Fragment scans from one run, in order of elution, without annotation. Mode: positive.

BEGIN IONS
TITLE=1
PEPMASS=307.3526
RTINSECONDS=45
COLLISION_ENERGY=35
112.8958 8
164.9208 97
164.9303 100
180.8948 92
180.9043 16
186.9122 14
202.8862 10
238.8534 8
260.8445 4
288.8605 24
END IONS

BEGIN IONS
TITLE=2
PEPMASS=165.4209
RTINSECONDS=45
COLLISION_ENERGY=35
62.9818 100
73.0430 7
END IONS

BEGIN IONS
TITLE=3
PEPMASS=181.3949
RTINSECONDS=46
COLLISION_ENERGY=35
67.0699 20
104.9925 100
105.0686 20
106.0375 24
112.8656 21
120.9877 37
132.9877 21
143.0419 30
161.0523 31
162.9980 96
END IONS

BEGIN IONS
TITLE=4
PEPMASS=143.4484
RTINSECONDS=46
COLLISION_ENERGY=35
82.9449 15
83.0217 11
98.0602 5
124.9376 100
END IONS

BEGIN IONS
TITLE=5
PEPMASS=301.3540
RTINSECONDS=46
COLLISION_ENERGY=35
83.0217 4
164.9208 12
164.9303 19
180.8947 100
180.9043 90
182.8923 3
182.9025 4
198.9969 15
241.0193 4
282.8435 7
END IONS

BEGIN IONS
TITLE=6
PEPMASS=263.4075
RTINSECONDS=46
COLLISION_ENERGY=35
80.9479 8
142.9482 22
164.9208 39
164.9302 100
220.9692 10
244.8967 7
END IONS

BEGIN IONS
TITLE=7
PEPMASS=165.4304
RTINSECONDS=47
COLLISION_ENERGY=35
62.9818 100
80.9479 18
96.9219 8
END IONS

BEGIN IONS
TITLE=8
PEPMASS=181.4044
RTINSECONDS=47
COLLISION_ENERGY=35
62.9817 26
96.9218 18
104.9923 89
120.9874 46
132.9871 14
138.9935 14
143.0416 16
145.0390 11
161.0520 18
162.9979 100
END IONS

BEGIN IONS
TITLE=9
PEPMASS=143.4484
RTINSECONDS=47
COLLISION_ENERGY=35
82.9449 43
83.0216 100
124.9376 70
END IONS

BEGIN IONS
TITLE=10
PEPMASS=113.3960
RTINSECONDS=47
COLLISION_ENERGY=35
72.0444 3
86.0713 100
104.0821 2
END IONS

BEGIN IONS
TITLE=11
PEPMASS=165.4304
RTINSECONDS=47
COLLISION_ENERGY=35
62.9818 100
80.9480 56
END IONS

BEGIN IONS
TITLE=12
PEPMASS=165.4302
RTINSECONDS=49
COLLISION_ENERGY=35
52.0280 57
59.9169 52
62.9818 100
67.8965 54
70.0652 85
74.0237 84
95.0606 73
149.0265 66
159.0469 56
159.0649 56
END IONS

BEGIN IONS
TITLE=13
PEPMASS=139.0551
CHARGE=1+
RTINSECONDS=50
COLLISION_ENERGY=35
92.0497 6
94.0651 10
139.0584 100
END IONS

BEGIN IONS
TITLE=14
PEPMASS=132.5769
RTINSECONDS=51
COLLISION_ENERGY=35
87.0441 2
90.0550 100
91.0583 4
114.0665 3
115.0502 2
END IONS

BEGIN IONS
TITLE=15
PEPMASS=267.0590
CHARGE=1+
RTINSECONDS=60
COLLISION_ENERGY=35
87.9815 3
110.0714 9
156.0768 11
267.0591 100
END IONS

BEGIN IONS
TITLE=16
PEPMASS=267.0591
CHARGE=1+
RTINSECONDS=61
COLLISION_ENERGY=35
103.9924 3
110.0714 8
130.0502 8
156.0770 11
168.1200 4
267.0590 100
END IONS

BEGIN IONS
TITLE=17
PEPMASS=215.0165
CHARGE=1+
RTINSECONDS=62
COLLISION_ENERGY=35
100.0760 4
215.0164 100
END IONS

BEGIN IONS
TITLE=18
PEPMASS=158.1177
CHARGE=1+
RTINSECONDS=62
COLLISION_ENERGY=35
158.1176 100
END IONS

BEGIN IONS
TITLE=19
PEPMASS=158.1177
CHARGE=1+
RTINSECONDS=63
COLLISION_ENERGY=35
158.1176 100
END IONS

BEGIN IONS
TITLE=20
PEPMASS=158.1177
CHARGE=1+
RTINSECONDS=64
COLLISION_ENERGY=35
158.1176 100
END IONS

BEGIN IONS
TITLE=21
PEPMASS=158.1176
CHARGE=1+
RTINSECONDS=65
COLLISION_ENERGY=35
158.0929 1
158.1176 100
END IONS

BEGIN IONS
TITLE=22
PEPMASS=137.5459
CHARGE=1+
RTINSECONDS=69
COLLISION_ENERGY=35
55.0180 48
91.0543 100
96.0445 63
110.0348 52
119.0355 62
119.0492 75
END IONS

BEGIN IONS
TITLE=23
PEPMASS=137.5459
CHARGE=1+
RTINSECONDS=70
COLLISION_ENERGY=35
55.0179 75
65.0055 32
73.0284 41
91.0544 100
96.0443 55
110.0350 39
110.0601 41
119.0353 41
119.0491 71
120.0446 31
END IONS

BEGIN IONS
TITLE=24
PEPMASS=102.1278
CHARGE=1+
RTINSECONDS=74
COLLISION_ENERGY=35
74.0965 2
102.1277 100
END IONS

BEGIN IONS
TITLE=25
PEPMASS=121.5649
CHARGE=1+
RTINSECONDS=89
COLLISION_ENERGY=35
61.0396 100
END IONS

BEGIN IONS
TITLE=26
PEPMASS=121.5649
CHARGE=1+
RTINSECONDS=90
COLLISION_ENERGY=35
61.0396 100
END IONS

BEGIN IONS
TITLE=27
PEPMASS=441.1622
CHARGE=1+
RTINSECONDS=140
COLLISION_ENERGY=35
114.0663 100
115.0697 3
224.0008 4
END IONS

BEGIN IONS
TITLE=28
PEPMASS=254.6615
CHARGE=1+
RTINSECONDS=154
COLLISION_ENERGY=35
84.0808 2
194.1291 15
195.1131 100
196.1168 9
209.0923 3
212.1399 3
237.1351 8
END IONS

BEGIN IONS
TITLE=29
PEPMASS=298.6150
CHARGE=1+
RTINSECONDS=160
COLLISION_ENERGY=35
166.0725 100
167.0765 6
226.3688 2
END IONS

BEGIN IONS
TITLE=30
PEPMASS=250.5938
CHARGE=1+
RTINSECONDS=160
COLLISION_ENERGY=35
136.0618 100
137.0652 5
END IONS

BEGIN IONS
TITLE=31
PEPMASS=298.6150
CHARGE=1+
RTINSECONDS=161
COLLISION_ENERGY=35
166.0724 100
167.0762 7
226.3751 2
END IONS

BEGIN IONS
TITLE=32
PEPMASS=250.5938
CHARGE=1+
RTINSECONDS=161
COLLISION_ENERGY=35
136.0618 100
137.0650 6
END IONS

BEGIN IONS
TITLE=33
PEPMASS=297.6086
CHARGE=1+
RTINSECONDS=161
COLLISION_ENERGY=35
70.0288 2
136.0757 5
165.0546 3
166.0724 100
182.0811 2
END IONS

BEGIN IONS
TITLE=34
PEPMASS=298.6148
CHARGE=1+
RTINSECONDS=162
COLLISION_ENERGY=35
166.0724 100
167.0763 6
226.3686 2
END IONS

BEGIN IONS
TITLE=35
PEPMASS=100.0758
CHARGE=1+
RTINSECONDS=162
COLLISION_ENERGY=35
56.0495 2
100.0757 100
END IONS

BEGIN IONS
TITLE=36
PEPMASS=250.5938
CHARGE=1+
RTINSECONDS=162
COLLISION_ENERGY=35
88.0395 2
136.0618 100
137.0652 5
END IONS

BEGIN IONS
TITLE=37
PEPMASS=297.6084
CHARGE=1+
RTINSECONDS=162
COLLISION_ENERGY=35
70.0288 2
136.0757 4
165.0546 3
166.0724 100
END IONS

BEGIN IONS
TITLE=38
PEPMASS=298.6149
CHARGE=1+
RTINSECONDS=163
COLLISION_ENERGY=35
166.0724 100
167.0761 7
END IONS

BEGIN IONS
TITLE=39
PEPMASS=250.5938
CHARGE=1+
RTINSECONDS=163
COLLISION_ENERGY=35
88.0394 4
136.0619 100
137.0653 4
160.0603 2
168.0656 3
END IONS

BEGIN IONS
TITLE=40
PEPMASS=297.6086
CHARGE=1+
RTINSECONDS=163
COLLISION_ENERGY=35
70.0288 2
136.0759 4
165.0547 3
166.0725 100
182.0814 2
END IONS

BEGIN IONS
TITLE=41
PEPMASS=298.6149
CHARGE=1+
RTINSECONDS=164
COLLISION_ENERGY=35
166.0723 100
167.0762 6
END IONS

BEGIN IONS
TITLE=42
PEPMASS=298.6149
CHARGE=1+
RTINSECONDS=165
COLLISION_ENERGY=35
166.0724 100
167.0762 6
END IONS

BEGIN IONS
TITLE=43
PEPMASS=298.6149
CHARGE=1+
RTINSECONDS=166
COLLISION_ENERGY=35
166.0724 100
167.0762 7
END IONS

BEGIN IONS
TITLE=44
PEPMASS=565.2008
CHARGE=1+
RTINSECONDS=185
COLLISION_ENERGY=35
151.0615 100
152.0649 7
226.3621 2
226.3794 3
END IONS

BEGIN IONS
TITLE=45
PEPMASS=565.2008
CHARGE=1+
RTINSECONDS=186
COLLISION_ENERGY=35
151.0616 100
152.0651 5
226.3764 6
END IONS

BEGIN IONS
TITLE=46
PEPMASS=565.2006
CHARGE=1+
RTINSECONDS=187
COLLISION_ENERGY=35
151.0615 100
152.0649 5
226.3675 7
END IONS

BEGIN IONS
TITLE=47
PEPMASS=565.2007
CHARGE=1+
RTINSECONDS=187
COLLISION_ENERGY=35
151.0615 100
152.0650 5
226.3760 7
END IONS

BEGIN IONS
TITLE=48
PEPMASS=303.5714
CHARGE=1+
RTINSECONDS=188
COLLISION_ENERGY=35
85.0285 3
113.0235 3
127.0391 100
128.0424 6
END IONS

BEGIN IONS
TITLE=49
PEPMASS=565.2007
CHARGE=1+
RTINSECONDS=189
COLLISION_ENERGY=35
151.0616 100
152.0650 5
END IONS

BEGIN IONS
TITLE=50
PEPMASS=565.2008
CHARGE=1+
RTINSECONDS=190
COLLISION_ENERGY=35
151.0616 100
152.0650 5
END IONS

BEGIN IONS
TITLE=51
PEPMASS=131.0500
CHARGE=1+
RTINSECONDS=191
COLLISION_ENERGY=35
43.0179 2
74.0238 3
84.0445 100
84.0808 4
85.0478 6
85.0649 3
88.0394 3
89.0184 4
114.0916 3
131.0536 3
END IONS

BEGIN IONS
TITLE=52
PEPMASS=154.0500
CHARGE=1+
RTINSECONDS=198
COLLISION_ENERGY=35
154.0500 100
END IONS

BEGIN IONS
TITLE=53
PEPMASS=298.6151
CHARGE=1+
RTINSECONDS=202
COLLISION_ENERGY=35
166.0725 100
167.0765 5
END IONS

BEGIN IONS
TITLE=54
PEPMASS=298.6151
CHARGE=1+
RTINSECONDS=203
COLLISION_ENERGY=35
166.0724 100
167.0762 7
END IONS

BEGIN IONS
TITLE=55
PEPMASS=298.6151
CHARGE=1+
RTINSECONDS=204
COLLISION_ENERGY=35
166.0724 100
167.0763 6
END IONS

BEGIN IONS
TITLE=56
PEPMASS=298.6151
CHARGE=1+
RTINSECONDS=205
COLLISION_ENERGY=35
166.0725 100
167.0763 6
END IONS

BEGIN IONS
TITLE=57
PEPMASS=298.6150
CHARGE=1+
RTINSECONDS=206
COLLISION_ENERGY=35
166.0724 100
167.0763 7
END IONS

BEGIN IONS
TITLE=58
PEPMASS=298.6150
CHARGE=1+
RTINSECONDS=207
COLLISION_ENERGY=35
166.0724 100
167.0764 6
END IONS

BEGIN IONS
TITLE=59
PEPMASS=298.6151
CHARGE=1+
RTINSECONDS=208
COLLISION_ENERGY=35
136.0619 3
166.0724 100
167.0764 6
END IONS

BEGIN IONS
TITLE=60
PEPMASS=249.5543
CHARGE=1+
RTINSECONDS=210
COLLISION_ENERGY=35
110.0602 2
152.0707 100
153.0741 8
232.0277 50
233.0312 5
END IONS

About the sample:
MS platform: Thermo Orbitrap Exploris 480
Study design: Urine metabolite profiling of men at baseline altitude and after a month at high altitude to find metabolic changes caused by hypobaric hypoxia.
Run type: pooled QC
Sample: sample source: Solvent Mixture; chromatography: Reversed phase; ACQUITY UPLC HSS C18 (100 x 2.1mm,1.8um); material: Urine
Study: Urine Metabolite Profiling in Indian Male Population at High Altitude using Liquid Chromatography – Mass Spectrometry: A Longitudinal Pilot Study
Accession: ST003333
